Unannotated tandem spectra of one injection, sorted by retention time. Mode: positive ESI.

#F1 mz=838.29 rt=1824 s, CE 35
320.15 58, 321.12 160, 338.39 34, 339.06 309, 352.16 49, 460.01 38, 478.02 32, 496.21 99, 514.21 999, 640.22 36, 662.57 40, 663.25 56, 676.16 94, 820.06 177

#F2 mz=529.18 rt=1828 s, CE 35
220.14 80, 222.14 90, 291.13 261, 293.19 328, 302.18 34, 320.10 999, 337.10 194, 338.11 43, 511.23 216, 512.23 63

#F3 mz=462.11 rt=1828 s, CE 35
162.91 57, 189.94 32, 227.98 291, 269.97 351, 288.04 115, 416.18 103, 426.09 58, 444.12 999

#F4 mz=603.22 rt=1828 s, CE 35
202.94 31, 251.12 40, 279.05 248, 295.06 112, 297.06 709, 298.13 47, 323.07 377, 351.15 31, 369.23 325, 393.32 41, 394.18 239, 411.07 999, 429.18 123, 557.21 259, 567.19 65, 568.32 33, 585.19 786, 586.18 462

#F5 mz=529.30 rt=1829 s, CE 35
220.02 100, 222.03 99, 291.17 320, 293.16 370, 320.09 999, 337.13 227, 338.17 36, 511.19 272, 512.22 69

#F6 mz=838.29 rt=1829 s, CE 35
266.02 34, 303.09 56, 321.11 191, 338.48 95, 339.17 265, 352.06 46, 460.15 54, 478.28 70, 496.14 132, 514.23 999, 662.44 38, 663.13 91, 676.25 59, 820.13 208

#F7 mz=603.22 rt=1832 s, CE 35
202.99 34, 251.10 55, 257.03 33, 269.10 32, 279.12 278, 295.06 139, 297.06 703, 298.05 48, 300.12 42, 323.02 425, 341.12 30, 351.21 30, 369.14 359, 393.27 39, 394.24 224, 411.14 981, 429.28 142, 557.21 296, 567.18 79, 568.20 46, 585.20 999, 586.17 495

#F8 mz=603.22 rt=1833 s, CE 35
203.03 43, 251.07 47, 269.08 42, 279.05 243, 280.19 167, 295.09 102, 296.11 83, 297.08 637, 298.10 470, 299.15 39, 323.04 336, 324.14 236, 369.08 279, 370.17 223, 394.17 206, 395.17 147, 411.16 632, 412.14 712, 429.20 78, 430.24 103, 557.38 155, 558.25 228, 567.10 36, 568.21 102, 569.30 40, 585.34 430, 586.23 999, 587.19 475

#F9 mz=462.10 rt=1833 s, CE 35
162.97 58, 190.05 30, 228.06 254, 269.99 309, 288.09 97, 416.18 86, 426.17 52, 444.09 999

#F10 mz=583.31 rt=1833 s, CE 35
169.09 54, 196.99 160, 247.13 40, 268.08 50, 344.21 999, 408.29 55, 415.18 300, 436.19 295, 512.28 44, 565.30 55

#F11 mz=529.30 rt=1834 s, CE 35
220.10 134, 222.08 158, 291.19 479, 293.15 598, 302.15 45, 320.08 999, 337.08 233, 338.07 45, 511.23 318, 512.09 82

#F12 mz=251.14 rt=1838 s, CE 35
71.92 32, 88.91 136, 113.91 57, 162.96 70, 192.10 74, 234.07 999

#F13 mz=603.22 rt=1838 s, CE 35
279.07 159, 295.04 171, 297.04 419, 298.09 35, 323.05 293, 369.15 221, 393.44 38, 394.25 195, 411.15 999, 429.15 77, 557.30 169, 567.17 47, 568.30 37, 585.20 633, 586.22 348

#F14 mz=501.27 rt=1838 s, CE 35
163.01 62, 234.11 106, 235.15 78, 236.16 62, 251.05 759, 252.08 999, 253.05 749, 309.24 61, 485.23 49

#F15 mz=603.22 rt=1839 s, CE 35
202.86 32, 250.91 31, 279.14 132, 280.18 78, 295.05 156, 296.06 118, 297.07 363, 298.08 281, 323.04 231, 324.04 164, 341.13 44, 342.06 34, 369.13 139, 370.24 150, 394.22 190, 395.24 207, 411.17 835, 412.17 999, 429.19 61, 430.24 70, 557.31 90, 558.31 166, 568.32 49, 569.21 36, 585.25 264, 586.19 756, 587.33 381

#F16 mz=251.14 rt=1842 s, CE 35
88.89 122, 113.91 51, 114.96 31, 162.95 77, 192.07 84, 234.05 999

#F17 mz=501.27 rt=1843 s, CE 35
234.14 82, 251.11 999

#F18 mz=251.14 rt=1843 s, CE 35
88.87 84, 89.96 46, 113.92 40, 114.92 48, 163.96 41, 193.03 55, 235.05 999

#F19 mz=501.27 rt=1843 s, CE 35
234.02 84, 234.99 100, 251.03 921, 252.13 999, 308.21 44, 355.22 33, 484.12 85

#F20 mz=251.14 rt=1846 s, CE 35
88.92 134, 113.97 52, 162.95 59, 192.02 69, 234.04 999

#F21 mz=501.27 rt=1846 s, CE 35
234.15 46, 251.05 999

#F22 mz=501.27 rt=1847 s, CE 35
234.16 69, 235.15 80, 251.11 999, 252.07 807, 310.77 44, 355.20 34, 373.08 35, 383.24 37, 412.21 45, 459.75 48, 470.32 39, 480.44 33, 484.39 72, 485.63 81, 492.73 108

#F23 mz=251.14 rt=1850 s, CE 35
88.88 73, 89.94 35, 113.92 32, 114.99 53, 163.92 59, 193.02 69, 235.01 999

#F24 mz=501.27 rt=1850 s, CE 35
147.02 70, 156.98 82, 158.18 68, 162.85 191, 163.91 157, 230.09 66, 234.07 114, 251.18 999, 300.12 52, 308.14 45, 310.04 103, 315.30 47, 338.05 126, 339.22 125, 344.27 51, 368.14 87, 381.90 56, 391.25 177, 396.19 330, 437.11 179, 455.30 126, 476.06 101, 483.35 477, 484.26 47, 489.42 80, 491.67 291, 492.32 476, 493.24 84

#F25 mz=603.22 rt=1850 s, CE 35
279.05 72, 280.08 36, 295.05 129, 296.09 72, 297.08 171, 298.12 100, 323.06 217, 324.09 117, 341.10 78, 342.13 44, 369.10 56, 370.14 38, 394.15 245, 395.15 217, 411.15 999, 412.17 829, 429.17 47, 557.20 75, 558.31 107, 568.21 31, 585.22 208, 586.21 442, 587.21 205

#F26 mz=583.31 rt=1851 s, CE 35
169.08 46, 196.99 132, 247.19 36, 268.13 33, 344.16 999, 408.25 44, 415.28 364, 436.17 253, 512.23 55, 565.28 67

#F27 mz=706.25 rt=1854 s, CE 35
206.94 999, 266.04 47, 332.99 56, 351.06 341, 369.03 449, 382.06 96, 490.15 82, 508.09 81, 526.17 117, 531.05 193, 543.54 31, 544.17 539, 571.14 57, 572.27 38, 687.52 62, 688.17 293

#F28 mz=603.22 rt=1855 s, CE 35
251.07 36, 257.12 36, 279.04 75, 280.07 48, 281.08 53, 296.04 72, 297.01 203, 298.06 176, 299.14 110, 323.01 84, 324.06 96, 325.12 98, 369.32 60, 370.21 71, 371.28 41, 394.15 67, 395.21 134, 396.11 179, 411.09 279, 412.22 378, 413.20 999, 430.17 45, 431.21 62, 558.33 53, 559.30 117, 586.17 128, 587.19 623, 588.20 236

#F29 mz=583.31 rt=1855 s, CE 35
168.92 63, 197.01 124, 247.18 36, 268.11 47, 344.21 999, 408.32 43, 415.18 353, 436.28 328, 512.23 66, 551.01 35, 565.13 107

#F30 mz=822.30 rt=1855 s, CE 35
266.09 38, 303.35 45, 320.08 41, 321.25 221, 323.19 78, 338.92 479, 459.96 135, 496.12 205, 514.07 999, 569.91 40, 613.34 48, 629.20 45, 630.25 572, 640.25 34, 646.53 129, 647.23 128, 648.51 60, 659.79 35, 676.20 132, 680.36 53, 732.18 36, 758.75 33, 759.41 41, 766.40 83, 776.32 105, 786.11 34, 804.21 630, 805.50 58

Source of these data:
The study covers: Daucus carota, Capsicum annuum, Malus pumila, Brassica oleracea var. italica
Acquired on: LTQ-FT (Thermo Fisher Scientific)
Run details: tissue: fruit; organism: Solanum melongena; isolate: KDRI2022_SE62_KP006
Project: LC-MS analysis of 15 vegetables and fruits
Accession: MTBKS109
